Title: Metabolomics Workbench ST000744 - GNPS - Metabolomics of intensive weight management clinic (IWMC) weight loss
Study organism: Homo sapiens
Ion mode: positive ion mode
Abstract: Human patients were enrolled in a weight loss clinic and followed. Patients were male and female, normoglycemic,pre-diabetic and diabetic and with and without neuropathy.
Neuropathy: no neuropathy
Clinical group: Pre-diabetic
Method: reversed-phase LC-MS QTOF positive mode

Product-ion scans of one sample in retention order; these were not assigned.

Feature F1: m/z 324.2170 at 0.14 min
101.0631: 3,
115.0750: 4,
149.0244: 30,
158.9776: 6,
198.0858: 9,
220.9938: 2,
263.9838: 3,
263.9998: 8,
279.0978: 3,
279.1563: 11,
282.9659: 11,
324.2209: 100

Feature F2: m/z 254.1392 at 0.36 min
107.0463: 6,
115.0510: 5,
117.0661: 20,
145.0959: 41,
155.0802: 5,
163.0699: 37,
173.0904: 12,
191.1005: 83,
219.0944: 100,
237.1047: 5,
237.1641: 4

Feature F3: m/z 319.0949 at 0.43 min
136.9394: 64,
138.9375: 97,
218.9435: 26,
220.9043: 4,
220.9414: 51,
234.9170: 5,
236.9144: 33,
274.9098: 4,
319.0984: 100

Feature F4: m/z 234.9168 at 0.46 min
136.9399: 100,
234.9184: 26

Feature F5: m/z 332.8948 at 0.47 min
136.9390: 100,
234.9159: 90,
251.1005: 55,
332.8941: 33

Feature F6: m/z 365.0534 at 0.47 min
267.0756: 13,
283.0493: 100,
365.0535: 31

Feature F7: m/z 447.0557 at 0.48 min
267.0746: 13,
283.0490: 100,
365.0553: 8,
447.0547: 57

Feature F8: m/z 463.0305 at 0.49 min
267.0750: 4,
283.0490: 100,
365.0521: 15,
381.0251: 6,
463.0286: 49

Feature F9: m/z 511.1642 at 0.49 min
267.0756: 15,
283.0497: 84,
451.2198: 3,
511.1637: 100

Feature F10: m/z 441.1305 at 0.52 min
94.9273: 1,
112.8948: 1,
235.0600: 1,
277.0843: 1,
283.0506: 18,
285.0517: 2,
321.0103: 1,
343.1122: 1,
343.1483: 1,
381.1317: 1,
396.9834: 5,
424.3253: 1,
441.1335: 100

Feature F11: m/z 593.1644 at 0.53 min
267.0760: 13,
283.0504: 73,
301.1638: 4,
303.1740: 3,
315.0890: 2,
365.0547: 2,
425.1266: 3,
468.2497: 3,
473.2003: 20,
495.1750: 3,
495.1987: 6,
511.1548: 13,
511.1766: 8,
533.2229: 3,
575.1241: 5,
593.1664: 100

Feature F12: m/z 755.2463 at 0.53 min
267.0784: 1,
283.0486: 30,
369.1861: 2,
425.1385: 9,
427.1368: 2,
453.1674: 27,
454.1540: 1,
454.1745: 2,
455.1712: 3,
511.1667: 10,
527.1408: 3,
693.2333: 1,
695.3081: 1,
755.2479: 100

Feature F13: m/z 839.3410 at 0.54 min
425.1360: 42,
453.1667: 100,
839.3406: 12

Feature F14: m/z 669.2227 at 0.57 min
255.1884: 3,
283.0511: 79,
425.1357: 91,
437.1994: 25,
453.1707: 43,
454.1652: 3,
455.1665: 3,
571.1769: 4,
587.1348: 7,
587.1641: 4,
607.0347: 4,
609.0084: 3,
609.0815: 7,
669.2255: 100

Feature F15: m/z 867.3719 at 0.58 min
453.1672: 100,
454.8832: 16,
867.3722: 14

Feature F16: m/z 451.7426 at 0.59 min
147.0170: 8,
165.0337: 35,
183.0449: 65,
195.1089: 19,
223.1429: 31,
229.0018: 98,
231.1226: 21,
239.1442: 32,
301.1839: 89,
321.2238: 37,
354.0733: 58,
354.1033: 39,
371.2933: 53,
379.1055: 13,
381.2548: 13,
405.3312: 55,
416.3049: 56,
416.3265: 14,
417.3149: 42,
433.3443: 86,
434.3247: 29,
434.8750: 29,
435.1573: 43,
435.1693: 100,
435.1929: 29

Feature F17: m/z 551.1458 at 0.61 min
453.1668: 100,
551.1436: 11

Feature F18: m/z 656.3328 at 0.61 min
168.0556: 8,
186.0631: 4,
242.1293: 100,
437.1901: 10,
438.1932: 7,
454.1518: 5,
552.1410: 5,
656.3357: 38

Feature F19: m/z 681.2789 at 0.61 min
267.0780: 5,
437.1951: 14,
453.1634: 100,
681.2767: 56

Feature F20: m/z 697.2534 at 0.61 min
283.0480: 21,
437.1990: 4,
453.1662: 100,
697.2605: 47

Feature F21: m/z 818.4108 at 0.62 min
119.0840: 10,
281.1366: 6,
387.1797: 27,
404.2031: 18,
415.2109: 100,
432.2376: 54,
818.4064: 36

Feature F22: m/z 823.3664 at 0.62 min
409.1620: 21,
437.1925: 100,
453.1650: 6,
823.3647: 46

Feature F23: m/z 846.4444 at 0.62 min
119.0851: 14,
135.0799: 5,
281.1382: 12,
295.1170: 4,
397.2010: 4,
415.2107: 100,
432.2373: 57,
846.4413: 23

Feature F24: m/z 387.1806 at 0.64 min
93.0704: 1,
105.0698: 46,
119.0498: 2,
121.0636: 9,
133.0647: 2,
147.0638: 2,
175.0145: 14,
231.0764: 2,
267.1227: 4,
275.0699: 3,
281.1019: 3,
331.1308: 41,
369.1730: 1,
387.1854: 100

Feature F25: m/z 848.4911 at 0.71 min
119.0851: 14,
120.0885: 6,
135.0796: 4,
281.1383: 6,
282.1409: 4,
415.2121: 67,
416.2158: 100,
417.2184: 65,
432.2390: 33,
433.2420: 50,
434.2447: 34

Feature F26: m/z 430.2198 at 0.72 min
105.0705: 3,
107.0849: 5,
111.0434: 8,
119.0854: 46,
133.0649: 53,
133.1009: 5,
134.1039: 3,
135.0796: 11,
151.0744: 14,
215.1072: 3,
261.1084: 3,
263.1269: 43,
279.1216: 67,
370.1908: 3,
395.1860: 33,
395.3142: 7,
413.1974: 100,
430.2250: 98

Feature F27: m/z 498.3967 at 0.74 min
89.0588: 4,
133.0867: 9,
151.0977: 3,
156.0199: 5,
177.1122: 6,
195.1202: 7,
221.1579: 2,
229.0517: 7,
230.0557: 12,
239.1516: 9,
249.1844: 8,
259.2022: 2,
267.2034: 2,
277.2180: 2,
283.1740: 43,
287.2541: 2,
295.2420: 2,
305.2441: 2,
317.2422: 2,
325.2410: 2,
327.2275: 2,
331.2766: 3,
363.1273: 4,
364.1353: 14,
385.3116: 2,
417.3314: 3,
427.3210: 7,
435.3422: 2,
437.1765: 5,
438.1977: 47,
445.3271: 7,
463.2881: 3,
463.3499: 42,
481.2074: 3,
481.3640: 52,
498.3943: 100

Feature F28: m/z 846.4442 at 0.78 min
119.0856: 9,
281.1387: 8,
415.2119: 100,
432.2386: 33,
846.4449: 17

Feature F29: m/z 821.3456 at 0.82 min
407.1821: 51,
437.1933: 49,
453.1687: 100

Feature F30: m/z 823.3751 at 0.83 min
409.1681: 39,
437.1935: 100,
438.1945: 5,
453.1690: 12,
454.1703: 6,
455.1685: 12,
823.3795: 76

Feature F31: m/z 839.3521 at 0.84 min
424.1602: 4,
425.1416: 66,
453.1661: 100,
454.1701: 6,
455.1680: 12,
839.3527: 43

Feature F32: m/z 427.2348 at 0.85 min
59.0627: 20,
284.1631: 1,
363.3215: 2,
373.3077: 1,
391.3207: 2,
391.3390: 1,
392.2958: 1,
409.2169: 1,
409.3148: 1,
410.3202: 3,
427.2322: 100

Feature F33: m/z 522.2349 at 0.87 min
260.9930: 4,
337.0235: 8,
393.0852: 36,
449.1486: 100,
505.2176: 13,
522.2404: 22

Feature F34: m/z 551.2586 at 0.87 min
59.0625: 5,
136.9406: 2,
137.0692: 2,
453.1688: 38,
491.1269: 17,
516.3691: 2,
534.3997: 1,
551.2639: 100

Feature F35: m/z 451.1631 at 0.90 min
117.0090: 1,
119.0844: 2,
120.0875: 1,
147.0200: 1,
165.0289: 2,
175.0145: 4,
231.0780: 1,
275.0681: 2,
313.1220: 1,
321.0292: 2,
331.1309: 15,
339.0394: 1,
377.0905: 7,
387.1930: 7,
391.1732: 1,
395.1016: 22,
433.1506: 7,
434.1829: 8,
451.1645: 100

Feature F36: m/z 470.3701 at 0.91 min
74.0982: 8,
88.1135: 2,
89.0611: 5,
102.1274: 5,
133.0870: 7,
171.1727: 2,
177.1132: 4,
221.1410: 2,
327.1991: 16,
389.3422: 8,
393.3254: 2,
399.3186: 5,
417.3368: 6,
429.1361: 2,
435.3122: 2,
435.3506: 7,
453.1791: 3,
453.2304: 1,
453.3460: 48,
470.3683: 100

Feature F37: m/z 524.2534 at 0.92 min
331.1321: 11,
377.0922: 5,
387.1946: 7,
395.1028: 20,
433.1551: 7,
451.1660: 100,
507.2268: 8,
524.2547: 20

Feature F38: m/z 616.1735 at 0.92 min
89.0614: 1,
133.0844: 1,
177.1125: 1,
230.2464: 2,
231.2508: 1,
338.2200: 1,
459.2795: 3,
465.1726: 1,
498.1660: 2,
557.1682: 12,
599.2534: 2,
599.3856: 1,
599.4225: 1,
599.4464: 3,
614.1814: 1,
616.1774: 100

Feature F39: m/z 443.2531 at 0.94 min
59.0624: 27,
119.0847: 4,
147.1149: 2,
389.3418: 10,
407.3522: 4,
425.3578: 2,
426.3240: 1,
443.2542: 100

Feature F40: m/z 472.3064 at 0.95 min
59.0629: 3,
67.0579: 2,
74.0993: 4,
88.0756: 1,
88.1133: 39,
123.1157: 1,
133.0704: 1,
133.0970: 1,
135.0826: 1,
153.0865: 1,
161.1295: 2,
171.1017: 2,
295.2298: 4,
303.1540: 5,
303.2312: 1,
311.1940: 1,
321.1638: 1,
321.2436: 3,
371.2222: 2,
391.3626: 2,
401.3440: 2,
409.3276: 1,
414.2178: 2,
419.3451: 2,
431.2515: 2,
437.2170: 2,
437.2379: 2,
437.3473: 10,
454.1581: 2,
455.2480: 1,
455.2931: 2,
455.3380: 7,
455.3655: 5,
472.3020: 100
